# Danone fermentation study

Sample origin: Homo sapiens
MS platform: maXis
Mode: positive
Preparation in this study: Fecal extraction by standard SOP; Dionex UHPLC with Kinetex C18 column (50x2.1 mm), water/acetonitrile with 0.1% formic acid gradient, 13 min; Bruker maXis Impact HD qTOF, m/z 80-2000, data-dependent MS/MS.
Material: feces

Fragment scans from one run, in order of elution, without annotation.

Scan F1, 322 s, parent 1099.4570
ProductMz: 153.068 205.113 211.145 337.108 477.259 537.303 619.276 679.307 739.322 979.409 999.378 1039.424 1040.444 1099.456
Intensity: 4.5 3.5 3.4 3.5 3.8 3.6 4.1 7.9 5.8 9.3 3.5 12.8 5.7 100.0

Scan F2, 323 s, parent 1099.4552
ProductMz: 337.104 357.216 362.208 417.244 800.353 820.170 859.364 860.373 920.394 979.414 980.407 1039.444 1040.438 1099.461
Intensity: 8.1 4.8 4.0 4.2 5.5 4.3 5.5 4.8 5.4 8.3 6.8 8.3 9.6 100.0

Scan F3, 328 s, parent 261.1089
ProductMz: 81.069 110.106 131.084 133.102 147.051 165.043 174.060 177.994 203.176 207.140 213.043 222.817 247.133 261.108
Intensity: 3.3 3.6 3.3 3.0 3.1 2.9 3.3 4.0 4.1 3.0 3.3 4.3 5.6 100.0

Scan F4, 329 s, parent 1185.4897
ProductMz: 447.269 563.309 585.280 683.331 945.417 1005.435 1006.428 1065.452 1066.466 1125.365 1125.482 1126.470 1181.541 1185.490
Intensity: 4.0 5.6 4.7 4.3 9.4 5.0 4.8 14.5 5.3 4.2 16.1 14.4 6.5 100.0

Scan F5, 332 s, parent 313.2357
ProductMz: 95.050 105.033 139.110 149.060 149.094 150.058 175.096 253.139 276.201 279.229 293.213 294.222 295.214 313.234
Intensity: 2.5 9.0 2.3 100.0 2.3 3.2 4.2 14.1 2.2 5.6 10.9 7.1 3.3 69.1

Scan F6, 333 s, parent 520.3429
ProductMz: 95.090 104.106 123.080 184.073 185.069 252.069 282.155 375.654 448.220 459.207 502.314 518.266 518.393 520.337
Intensity: 9.6 14.2 11.7 59.6 15.4 12.0 10.8 10.2 10.2 13.5 10.2 10.2 16.3 100.0

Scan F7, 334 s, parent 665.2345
ProductMz: 337.104 338.107 339.099 349.202 351.080 351.120 351.209 352.086 352.125 663.332
Intensity: 45.5 6.6 2.6 2.0 6.2 100.0 2.2 2.3 24.9 3.7

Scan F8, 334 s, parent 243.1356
ProductMz: 109.103 123.116 152.968 161.094 175.113 180.963 220.907 243.134
Intensity: 9.2 6.7 8.9 6.7 5.8 8.6 5.2 100.0

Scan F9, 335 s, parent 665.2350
ProductMz: 89.055 195.105 277.010 337.104 338.109 351.029 351.119 352.086 352.126 353.085 353.126
Intensity: 2.2 2.3 2.6 71.1 18.3 2.1 100.0 3.4 28.4 2.6 6.9

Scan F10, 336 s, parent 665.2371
ProductMz: 337.105 338.111 339.112 351.121 352.126 353.128 663.426
Intensity: 75.6 12.8 2.6 100.0 18.1 2.3 4.0

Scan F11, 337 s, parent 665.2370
ProductMz: 89.060 335.123 337.104 338.110 351.121 352.123 663.434
Intensity: 2.1 2.2 75.8 17.2 100.0 21.0 7.6

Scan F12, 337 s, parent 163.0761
ProductMz: 85.881 91.056 105.034 116.968 119.048 127.924 135.106 163.076
Intensity: 5.7 7.9 44.1 5.4 29.1 8.1 6.2 100.0

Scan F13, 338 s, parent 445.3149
ProductMz: 130.065 205.048 221.922 234.867 259.145 268.237 387.209 387.845 391.333 407.335 442.770 443.112 443.270 445.314
Intensity: 1.7 1.8 2.2 2.1 2.0 1.9 2.4 1.7 1.9 1.7 3.7 2.7 4.0 100.0

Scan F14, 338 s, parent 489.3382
ProductMz: 105.031 124.957 135.080 171.070 196.084 262.987 272.167 280.859 281.261 324.900 438.128 487.269 487.324 489.339
Intensity: 3.4 4.9 3.4 3.8 3.6 3.4 3.2 3.4 3.5 3.8 4.4 7.5 8.2 100.0

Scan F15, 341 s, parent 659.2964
ProductMz: 177.109 189.110 248.138 261.073 289.115 337.105 338.107 338.866 343.234 345.092 345.182 346.182 347.183 481.319
Intensity: 3.1 4.2 3.1 3.0 4.5 14.3 8.4 2.8 3.2 3.4 100.0 19.8 6.4 3.4

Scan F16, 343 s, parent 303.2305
ProductMz: 91.054 110.107 121.098 149.138 163.075 186.067 206.155 212.234 244.741 247.166 271.039 283.282 301.291 303.228
Intensity: 100.0 62.3 67.2 60.6 73.8 80.3 47.5 60.6 49.2 47.5 49.2 52.4 77.1 52.4

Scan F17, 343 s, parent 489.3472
ProductMz: 131.056 135.119 145.050 193.192 233.081 235.163 261.114 307.057 337.947 448.163 456.876 481.738 487.262 487.318
Intensity: 60.0 100.0 50.0 66.0 56.0 52.0 56.0 54.0 52.0 56.0 66.0 58.0 86.0 88.0

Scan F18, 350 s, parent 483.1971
ProductMz: 95.086 142.952 155.010 215.187 233.073 313.273 339.291 452.726 462.289 480.303 481.214 481.305 481.354 483.201
Intensity: 9.4 5.0 6.5 6.9 11.6 8.2 35.7 5.2 9.1 6.4 16.6 9.7 8.4 100.0

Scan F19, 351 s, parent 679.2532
ProductMz: 337.105 338.106 339.107 365.135 366.137 676.401 676.909 677.406
Intensity: 100.0 24.0 2.2 54.1 13.4 5.3 3.6 2.9

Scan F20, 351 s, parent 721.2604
ProductMz: 163.076 342.350 365.138 366.137 367.146 379.112 379.246 380.121 381.116 382.113 631.875 687.389 718.969 719.357
Intensity: 30.2 3.1 100.0 23.3 5.9 46.3 3.2 11.6 3.8 3.0 3.0 3.2 4.9 3.6

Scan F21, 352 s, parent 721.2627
ProductMz: 105.032 147.079 153.089 163.075 164.077 365.136 366.140 367.140 372.915 379.117 380.119 621.334 719.400 719.487
Intensity: 3.8 2.8 2.4 21.3 2.6 100.0 21.9 4.5 2.6 46.3 8.9 3.1 2.7 4.7

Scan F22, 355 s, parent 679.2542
ProductMz: 335.217 337.104 337.208 338.110 365.135 366.141
Intensity: 4.9 47.1 2.4 13.0 100.0 15.2

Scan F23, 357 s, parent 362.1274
ProductMz: 105.034 106.036 163.075 164.079 301.110 362.128
Intensity: 21.1 2.4 100.0 15.9 3.6 8.1

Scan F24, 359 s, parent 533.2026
ProductMz: 105.033 149.058 163.074 164.080 197.013 215.023 301.109 362.127 363.129 399.114 400.124 503.140 504.139 521.146
Intensity: 15.8 4.2 30.0 3.9 4.5 3.5 4.5 100.0 12.9 8.9 3.2 12.8 3.4 5.4

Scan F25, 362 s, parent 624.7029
ProductMz: 89.060 133.085 165.088 177.112 188.105 210.114 247.209 291.231 333.218 365.136 366.141 407.207 623.053 624.703
Intensity: 9.2 8.2 5.1 4.1 4.9 4.1 4.2 4.2 5.7 100.0 22.3 3.9 19.1 95.1

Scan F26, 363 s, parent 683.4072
ProductMz: 89.061 133.087 144.078 177.113 337.102 338.107 343.224 365.136 366.139 367.142 407.202 681.439 681.750 683.404
Intensity: 13.0 8.2 5.1 7.9 16.8 15.4 9.0 81.1 63.7 12.8 5.4 5.0 23.8 100.0

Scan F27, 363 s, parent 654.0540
ProductMz: 89.060 133.086 144.079 177.113 210.118 247.208 337.106 451.232 495.256 646.725 647.066 651.080 652.400 654.052
Intensity: 8.7 10.3 3.9 8.7 4.3 4.3 8.0 5.2 4.8 5.1 4.0 5.3 32.5 100.0

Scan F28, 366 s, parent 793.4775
ProductMz: 89.060 133.085 177.111 221.137 243.152 247.206 291.231 750.424 750.930 782.992 783.490 790.998 791.500 793.476
Intensity: 3.3 6.4 3.3 2.1 1.6 1.8 1.9 1.8 1.2 2.0 1.1 29.1 27.1 100.0

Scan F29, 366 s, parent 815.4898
ProductMz: 89.059 121.065 133.087 177.112 247.206 291.231 451.231 750.446 772.437 772.937 812.479 813.013 813.512 815.490
Intensity: 3.6 2.1 4.5 3.8 2.0 2.2 1.4 1.2 1.5 1.7 1.3 24.7 23.3 100.0

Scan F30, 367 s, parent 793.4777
ProductMz: 89.060 133.087 177.111 221.141 287.146 291.229 407.203 451.227 727.435 782.478 782.987 790.999 791.500 793.477
Intensity: 4.6 3.0 2.4 2.3 1.8 2.1 1.7 2.1 1.6 1.5 1.8 22.2 20.7 100.0

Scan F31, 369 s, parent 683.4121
ProductMz: 89.060 133.085 177.113 221.137 247.206 291.232 365.139 366.142 407.205 672.421 672.923 680.934 681.436 683.411
Intensity: 3.0 2.7 2.1 1.6 1.6 1.1 1.3 1.5 1.3 2.2 2.0 20.7 14.7 100.0

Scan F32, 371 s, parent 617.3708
ProductMz: 89.060 133.085 177.112 199.126 247.205 291.231 337.106 451.227 606.377 606.879 607.382 614.893 615.393 617.371
Intensity: 2.9 5.5 2.7 1.1 1.1 2.2 1.3 1.0 3.0 2.1 1.5 14.4 9.7 100.0

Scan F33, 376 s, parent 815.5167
ProductMz: 133.089 166.091 214.118 243.120 375.197 385.180 435.221 463.246 551.297 729.403 811.545 812.563 813.510 815.512
Intensity: 0.9 1.3 1.1 2.0 0.9 2.1 0.9 1.0 0.9 4.0 2.1 1.7 1.7 100.0

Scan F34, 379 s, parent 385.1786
ProductMz: 91.050 101.025 126.022 203.779 239.093 329.208 339.163 341.193 343.220 353.128 355.190 383.122 383.244 385.179
Intensity: 2.4 2.0 4.6 2.9 3.2 3.2 2.2 2.3 2.6 2.2 2.3 2.1 3.5 100.0

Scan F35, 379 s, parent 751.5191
ProductMz: 89.060 177.115 243.119 337.097 385.178 386.180 437.194 748.376 748.558 748.942 749.444 749.500 749.943 751.519
Intensity: 1.6 2.8 1.5 1.6 3.3 1.6 1.5 3.3 1.5 2.2 8.0 13.0 6.9 100.0

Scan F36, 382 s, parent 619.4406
ProductMz: 89.059 133.084 149.061 319.225 320.228 321.231 323.257 375.239 616.374 617.176 617.319 617.421 617.865 619.441
Intensity: 1.4 1.0 1.6 34.0 11.6 1.6 24.0 1.1 1.1 1.3 1.1 14.0 1.5 100.0

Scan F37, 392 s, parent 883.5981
ProductMz: 89.059 177.110 879.652 880.648 881.551 883.597
Intensity: 0.8 0.7 1.8 2.9 0.6 100.0

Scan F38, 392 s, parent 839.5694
ProductMz: 89.062 835.624 836.613 837.623 839.571
Intensity: 0.7 3.9 2.2 0.6 100.0

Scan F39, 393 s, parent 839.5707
ProductMz: 89.059 501.257 835.614 836.622 839.572
Intensity: 0.5 0.9 3.2 2.0 100.0

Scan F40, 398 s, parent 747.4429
ProductMz: 179.068 259.035 315.096 333.107 389.171 445.233 446.237 447.240
Intensity: 3.5 3.1 5.3 2.8 5.9 100.0 25.5 4.4

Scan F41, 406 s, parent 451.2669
ProductMz: 89.061 133.083 145.092 195.112 207.122 219.137 268.180 366.139 435.359 437.348 443.430 448.107 449.248 451.265
Intensity: 1.8 2.9 1.7 1.7 2.5 1.8 1.6 1.6 3.7 1.8 2.7 2.4 2.3 100.0

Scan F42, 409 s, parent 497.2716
ProductMz: 79.056 111.038 210.105 226.948 374.318 441.211 442.211 443.286 479.397 480.387 480.419 494.241 495.322 497.272
Intensity: 1.3 1.2 1.3 1.9 1.5 5.8 1.5 1.3 2.8 1.6 1.6 1.8 3.0 100.0

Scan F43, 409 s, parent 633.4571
ProductMz: 261.117 311.255 319.179 362.156 410.121 413.021 512.189 529.368 618.780 630.232 630.445 631.241 631.445 633.457
Intensity: 1.8 4.5 1.6 1.6 2.2 1.6 1.7 2.3 1.7 10.9 2.1 2.6 6.7 100.0

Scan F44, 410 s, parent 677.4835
ProductMz: 226.952 336.925 337.102 355.279 365.136 366.137 367.149 451.298 500.461 519.441 656.507 674.436 675.183 677.482
Intensity: 2.0 2.6 17.0 3.4 28.2 3.3 2.7 2.0 2.1 3.6 2.2 2.1 1.9 100.0

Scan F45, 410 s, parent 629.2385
ProductMz: 133.084 261.110 311.257 312.257 325.197 326.209 337.081 337.111 338.108 409.125 507.201 525.345 627.462 629.233
Intensity: 10.5 14.6 5.1 5.4 12.9 4.3 4.5 10.7 12.0 10.9 7.3 4.8 4.3 100.0

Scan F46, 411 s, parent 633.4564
ProductMz: 213.126 261.119 337.104 410.124 483.229 551.380 619.429 629.244 630.173 630.243 630.511 631.241 631.442 633.454
Intensity: 1.5 3.8 1.7 1.4 1.5 2.0 1.4 1.5 2.2 11.1 1.6 6.1 4.8 100.0

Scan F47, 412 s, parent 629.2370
ProductMz: 89.061 261.112 262.101 325.208 327.205 337.107 338.105 409.127 410.126 466.438 507.193 626.408 627.411 629.235
Intensity: 7.9 12.5 4.5 8.2 4.8 5.3 5.6 11.0 7.1 3.5 8.6 4.9 3.6 100.0

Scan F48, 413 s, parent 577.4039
ProductMz: 337.105 397.347 398.351 575.413
Intensity: 4.0 28.1 5.5 100.0

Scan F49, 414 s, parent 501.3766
ProductMz: 219.061 223.135 226.951 233.110 241.132 273.177 426.835 441.318 457.279 465.318 498.280 499.303 499.375 501.376
Intensity: 2.0 1.2 1.2 1.3 1.0 1.8 1.0 1.7 1.1 1.2 1.2 2.4 16.1 100.0

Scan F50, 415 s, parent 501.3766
ProductMz: 161.056 186.911 226.948 275.129 308.227 322.279 376.213 395.227 404.669 485.351 498.331 498.364 499.375 501.376
Intensity: 1.8 1.9 2.8 1.7 2.2 1.5 1.7 1.8 1.5 1.8 3.1 2.7 11.2 100.0

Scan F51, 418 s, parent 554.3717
ProductMz: 87.049 89.063 117.091 133.080 157.108 233.175 254.137 524.757 528.978 540.812 543.366 543.889 551.395 554.370
Intensity: 1.9 2.7 2.5 2.5 3.1 3.1 2.1 1.9 2.2 2.1 2.0 2.1 2.1 100.0

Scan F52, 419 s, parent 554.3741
ProductMz: 117.089 118.095 184.074 215.148 244.181 265.143 303.151 331.210 337.102 366.135 389.255 514.363 534.384 554.372
Intensity: 2.9 1.3 2.6 2.3 1.6 1.4 2.1 1.8 2.3 1.5 1.6 1.8 1.3 100.0

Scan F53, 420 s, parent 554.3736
ProductMz: 117.088 123.117 175.135 180.045 186.924 209.078 211.008 244.156 263.193 273.133 288.939 490.870 505.246 554.375
Intensity: 2.4 2.0 1.9 1.8 1.8 2.4 1.7 1.7 1.8 1.7 2.1 1.7 2.1 100.0

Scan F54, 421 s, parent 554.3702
ProductMz: 117.090 148.129 184.073 186.129 244.162 265.977 273.193 294.940 299.138 311.308 352.891 551.317 551.434 554.370
Intensity: 3.9 2.5 2.6 2.2 3.6 2.2 3.1 2.1 2.1 2.6 2.7 3.4 2.4 100.0

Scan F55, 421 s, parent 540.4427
ProductMz: 117.091 127.146 133.076 166.126 175.135 177.110 313.200 327.192 497.287 523.421 524.421 525.802 537.384 540.446
Intensity: 37.3 16.6 17.1 17.6 22.3 37.3 18.1 20.7 23.8 45.1 19.7 17.1 17.6 100.0

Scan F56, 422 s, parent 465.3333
ProductMz: 95.085 145.102 157.092 169.084 177.173 179.144 205.185 208.930 209.020 313.247 337.106 444.355 463.306 465.335
Intensity: 15.5 11.8 8.2 9.9 7.3 11.3 7.9 7.0 9.9 9.0 15.8 7.0 15.5 100.0

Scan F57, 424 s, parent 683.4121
ProductMz: 83.086 302.153 337.106 338.110 344.233 365.138 366.141 492.403 615.421 616.431 649.365 680.449 681.456 683.407
Intensity: 10.4 12.5 10.7 19.6 13.1 57.1 28.9 12.2 65.2 22.6 11.9 11.9 100.0 44.7

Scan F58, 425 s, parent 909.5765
ProductMz: 181.054 226.955 245.129 262.176 321.827 337.186 414.907 449.245 863.565 865.578 905.623 906.510 907.565 909.579
Intensity: 5.3 4.8 4.7 5.1 5.3 6.0 6.5 5.0 9.0 6.2 8.8 7.3 6.7 100.0

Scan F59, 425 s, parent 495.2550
ProductMz: 95.088 132.092 133.084 226.946 233.068 287.278 316.111 384.133 439.193 440.203 492.339 493.240 493.350 495.258
Intensity: 5.9 6.3 9.8 8.5 7.6 6.1 6.3 7.6 22.5 8.7 8.8 6.4 11.4 100.0

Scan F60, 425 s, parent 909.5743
ProductMz: 164.931 191.065 197.114 226.955 256.920 362.919 428.963 853.581 863.563 905.437 905.528 905.600 907.585 909.579
Intensity: 5.2 4.4 4.5 8.9 4.8 5.3 4.4 5.6 6.9 4.5 4.7 4.7 7.6 100.0

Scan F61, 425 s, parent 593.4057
ProductMz: 130.085 139.044 393.354 394.348 411.364 412.376 515.298 573.388 573.685 589.430 590.431 591.304 591.432 593.399
Intensity: 4.5 4.3 8.3 4.4 14.8 6.2 4.1 4.8 5.2 5.8 100.0 7.9 30.7 78.6

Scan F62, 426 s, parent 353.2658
ProductMz: 83.042 90.056 161.129 230.143 233.092 280.128 295.281 306.837 311.361 331.308 332.302 339.221 351.212 353.269
Intensity: 4.8 6.3 4.2 5.5 10.8 5.9 8.0 4.4 4.9 5.7 5.9 4.2 6.3 100.0

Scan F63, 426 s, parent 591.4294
ProductMz: 85.030 393.355 394.357 411.362 412.366 413.365 429.369 588.449 589.430 591.431
Intensity: 2.2 6.6 3.5 50.4 13.7 2.4 5.0 3.6 100.0 12.3

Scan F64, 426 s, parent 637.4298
ProductMz: 203.157 209.158 226.954 325.200 326.207 337.102 509.280 611.917 621.075 633.459 634.461 635.379 635.466 637.428
Intensity: 4.3 4.5 7.2 33.1 4.6 51.2 5.4 4.2 4.6 6.0 12.8 6.3 9.7 100.0

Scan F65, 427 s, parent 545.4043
ProductMz: 115.075 164.933 229.150 249.184 312.352 327.214 337.106 458.129 486.245 521.338 528.412 543.347 543.383 545.402
Intensity: 3.6 2.0 1.7 1.7 1.7 1.7 4.9 1.9 1.7 1.9 2.0 2.2 2.7 100.0

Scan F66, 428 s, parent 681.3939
ProductMz: 289.156 337.105 338.106 365.134 366.141 613.410 614.425 677.478 678.412 678.464 679.385 679.442 679.483 681.402
Intensity: 4.4 64.3 6.0 100.0 23.4 16.5 4.7 11.9 7.9 26.0 5.6 6.4 17.0 36.9

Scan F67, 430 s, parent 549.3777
ProductMz: 147.099 171.066 229.128 271.192 333.310 337.047 337.105 338.072 356.231 417.238 546.400 547.364 547.415 549.373
Intensity: 3.2 3.2 3.6 2.8 4.3 3.1 13.5 3.1 3.2 2.8 12.5 15.1 4.3 100.0

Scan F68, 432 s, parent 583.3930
ProductMz: 85.065 115.032 117.087 157.105 199.130 337.109 463.215 554.432 555.883 564.343 580.677 581.258 581.373 583.394
Intensity: 1.5 1.6 3.6 1.5 1.6 2.3 1.5 1.6 2.1 1.7 1.9 2.0 1.8 100.0

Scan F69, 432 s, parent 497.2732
ProductMz: 213.086 226.950 259.966 283.177 306.125 312.858 385.160 393.185 441.215 483.377 494.562 495.258 495.329 497.274
Intensity: 4.6 4.8 4.3 5.7 4.8 4.4 9.1 6.9 24.6 4.2 4.9 20.3 14.6 100.0

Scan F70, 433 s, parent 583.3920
ProductMz: 118.094 175.132 177.116 186.124 213.055 215.142 267.157 389.250 469.748 477.277 525.696 580.374 581.399 583.394
Intensity: 1.5 1.8 1.5 2.3 1.6 2.0 2.1 1.7 1.6 1.7 1.9 3.1 2.1 100.0

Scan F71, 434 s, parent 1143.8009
ProductMz: 117.069 143.078 207.120 216.920 226.954 240.875 617.468 719.403 1049.461 1066.998 1123.719 1127.480 1141.666 1143.798
Intensity: 5.2 5.0 5.0 5.0 12.3 5.2 5.2 5.2 6.4 5.0 5.2 6.0 10.7 100.0

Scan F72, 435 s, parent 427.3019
ProductMz: 97.097 123.117 139.075 186.913 189.125 189.167 205.191 244.866 246.870 267.084 338.287 365.143 425.254 427.305
Intensity: 4.0 4.0 3.7 6.4 3.7 5.1 3.5 3.8 3.5 8.6 4.0 3.8 4.9 100.0

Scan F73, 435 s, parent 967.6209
ProductMz: 87.043 201.023 343.216 615.427 765.866 791.389 921.655 922.616 960.173 963.561 964.655 964.768 965.645 967.617
Intensity: 8.6 5.7 5.7 5.5 7.7 8.1 6.6 6.4 7.5 5.7 7.5 6.4 6.4 100.0

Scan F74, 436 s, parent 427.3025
ProductMz: 81.072 108.985 109.101 119.089 158.963 263.124 268.301 276.976 311.292 312.858 333.027 425.249 425.289 427.303
Intensity: 3.2 3.2 3.2 4.6 4.6 3.0 3.3 3.7 2.8 3.0 3.2 5.4 84.4 100.0

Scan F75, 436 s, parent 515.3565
ProductMz: 142.024 175.098 182.122 193.068 223.159 285.100 322.836 338.122 482.324 494.326 499.540 512.349 513.326 515.356
Intensity: 5.2 5.7 6.2 6.1 5.5 4.8 4.8 4.6 5.2 6.4 5.9 7.3 12.3 100.0

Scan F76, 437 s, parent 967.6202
ProductMz: 122.067 186.913 226.952 351.024 377.195 615.427 631.286 789.443 907.561 921.610 940.484 963.657 963.713 967.617
Intensity: 3.8 5.3 6.7 3.7 4.5 6.5 4.1 3.9 4.0 11.3 3.9 6.1 4.6 100.0

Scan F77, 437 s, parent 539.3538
ProductMz: 90.976 225.117 293.998 401.010 437.250 497.283 528.051 528.824 531.332 535.862 536.352 537.318 537.401 537.538
Intensity: 52.0 54.0 62.0 96.0 68.0 100.0 58.0 84.0 56.0 68.0 76.0 80.0 96.0 84.0

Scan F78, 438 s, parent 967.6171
ProductMz: 90.977 129.070 144.094 267.157 288.879 453.287 531.363 565.293 602.317 637.174 903.976 921.609 922.978 967.623
Intensity: 4.3 4.5 5.3 4.5 4.6 4.5 6.4 6.6 4.6 5.6 4.6 12.5 5.3 100.0

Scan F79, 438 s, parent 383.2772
ProductMz: 97.103 123.042 149.134 159.118 193.979 275.120 327.143 366.223 381.263 381.298 383.277
Intensity: 6.5 4.8 8.5 5.9 4.8 9.0 7.9 6.8 9.3 4.8 100.0

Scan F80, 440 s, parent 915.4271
ProductMz: 179.068 213.029 259.035 315.098 443.180 471.165 499.233 601.312 602.206 602.320 603.315 677.977 789.992
Intensity: 3.7 3.2 4.3 12.1 2.3 2.5 2.0 100.0 2.7 29.2 6.0 4.3 6.1

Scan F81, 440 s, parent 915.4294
ProductMz: 179.067 259.034 315.096 471.174 499.243 527.241 545.243 601.313 602.316 603.315
Intensity: 3.4 5.3 11.1 3.9 4.2 5.0 2.5 100.0 23.3 5.2

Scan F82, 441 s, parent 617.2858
ProductMz: 107.968 127.118 146.057 147.078 168.035 317.166 378.312 467.811 546.862 582.400 614.420 615.406 615.459 617.281
Intensity: 9.4 11.7 11.0 10.1 11.7 10.4 9.1 10.7 9.7 10.1 11.7 24.7 12.3 100.0

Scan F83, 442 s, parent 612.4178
ProductMz: 117.091 226.949 265.123 305.171 337.102 393.362 445.329 498.374 597.856 609.333 609.424 609.916 610.459 612.414
Intensity: 11.2 5.8 6.3 6.3 8.4 7.7 7.5 5.8 5.8 9.2 10.0 8.7 6.9 100.0

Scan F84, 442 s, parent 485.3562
ProductMz: 138.092 155.137 216.921 249.136 288.907 294.356 315.267 337.107 365.136 415.017 442.304 482.290 483.375 485.359
Intensity: 3.2 2.7 7.7 3.3 3.7 3.2 3.9 2.7 6.9 3.9 3.6 3.3 17.1 100.0

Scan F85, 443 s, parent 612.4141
ProductMz: 117.089 176.134 186.121 233.171 314.218 359.219 491.340 568.568 576.331 603.382 609.364 609.458 609.935 612.416
Intensity: 4.1 4.2 4.7 3.1 3.4 2.8 4.0 3.2 3.2 3.7 5.8 2.9 7.9 100.0

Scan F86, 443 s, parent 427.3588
ProductMz: 90.976 95.087 162.065 165.092 191.106 201.173 215.164 226.107 226.955 248.169 255.221 357.319 411.361 425.288
Intensity: 10.4 9.6 10.4 100.0 27.8 11.1 13.0 12.2 14.4 10.0 11.1 13.7 14.1 23.7

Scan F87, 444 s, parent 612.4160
ProductMz: 107.092 117.090 175.136 200.950 215.144 571.599 604.866 609.349 609.384 609.515 609.904 610.349 610.441 612.418
Intensity: 1.9 7.9 3.4 1.8 6.0 2.0 1.8 3.4 3.7 2.2 3.1 3.6 3.6 100.0

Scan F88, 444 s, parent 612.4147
ProductMz: 81.029 175.133 186.121 215.138 233.172 243.116 317.174 608.879 609.364 609.413 609.927 610.364 610.436 612.415
Intensity: 1.8 2.4 2.8 1.8 1.8 1.8 2.2 4.0 2.0 2.2 2.1 2.1 3.4 100.0

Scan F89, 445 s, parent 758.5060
ProductMz: 124.941 226.889 264.934 315.085 337.106 368.854 392.144 598.197 624.838 635.583 714.972 736.432 740.508 758.506
Intensity: 6.4 7.2 6.8 6.0 8.4 6.8 6.0 6.4 6.2 7.6 6.2 5.6 12.3 100.0

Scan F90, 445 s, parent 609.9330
ProductMz: 117.092 175.133 183.110 226.956 263.275 302.710 337.106 360.745 445.319 483.378 601.411 607.413 608.377 609.941
Intensity: 47.6 33.1 29.0 24.8 38.6 26.2 37.2 29.7 35.9 26.2 24.8 26.2 100.0 44.8

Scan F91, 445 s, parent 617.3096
ProductMz: 226.951 259.036 269.137 275.031 389.172 437.230 613.424 613.914 614.333 614.386 614.431 615.375 615.430 617.309
Intensity: 7.3 9.5 12.9 12.2 8.9 7.0 15.0 25.2 11.3 6.6 14.3 11.5 20.2 100.0
